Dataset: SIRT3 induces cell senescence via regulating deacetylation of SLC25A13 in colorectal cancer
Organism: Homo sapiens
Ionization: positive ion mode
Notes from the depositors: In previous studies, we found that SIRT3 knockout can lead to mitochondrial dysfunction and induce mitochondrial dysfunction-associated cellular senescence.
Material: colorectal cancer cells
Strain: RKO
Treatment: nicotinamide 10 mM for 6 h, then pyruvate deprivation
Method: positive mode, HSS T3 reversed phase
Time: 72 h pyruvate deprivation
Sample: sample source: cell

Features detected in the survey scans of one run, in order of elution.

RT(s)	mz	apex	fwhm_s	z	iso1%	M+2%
258	341.1800	3.4e5	24	-	-	-
258	169.0963	3.4e5	84	-	-	-
259	118.0860	4.0e6	110	1	7	-
259	113.0595	1.1e6	94	-	-	-
259	278.5710	7.2e5	9	2	30	-
260	131.0698	6.4e5	28	-	-	-
262	150.0767	4.0e6	9	1	9	-
262	213.1223	9.4e5	62	-	-	-
262	241.1533	5.1e5	80	-	-	-
262	294.1101	3.7e5	12	-	-	-
263	372.5430	1.0e6	35	2	40	-
266	215.1379	1.3e6	17	1	13	-
268	85.0286	3.2e6	260	1	5	-
268	176.0367	2.2e6	26	-	-	-
268	136.0612	2.0e6	119	-	-	-
268	124.0389	1.9e6	115	1	7	-
268	424.0996	1.1e6	12	1	16	-
268	113.0305	4.8e5	12	-	-	-
268	156.1376	3.8e5	21	-	-	-
268	151.0747	3.7e5	128	-	-	-
268	157.0852	3.6e5	118	-	-	-
268	158.1168	3.6e5	55	-	-	-
269	102.0549	3.6e6	92	-	-	-
269	103.0389	2.8e6	124	1	5	-
269	281.0787	2.2e6	14	1	11	-
269	542.0547	7.3e5	9	1	24	-
269	347.0000	3.6e5	12	-	-	-
269	511.1258	7.6e5	8	-	-	-
269	283.0312	5.5e5	14	-	-	-
270	260.1591	2.3e6	9	1	10	-
270	343.9919	2.0e6	17	-	-	-
270	489.1438	1.5e6	10	1	26	-
270	288.2014	1.0e6	8	-	-	-
270	96.0081	9.5e5	19	-	-	-
270	345.0003	6.7e5	17	-	-	-
271	133.0490	9.2e5	115	-	-	-
271	114.0314	4.8e5	14	-	-	-
272	95.0241	4.1e5	19	-	-	-
273	97.0284	1.5e6	284	-	-	-
276	348.0684	1.6e6	37	1	12	-
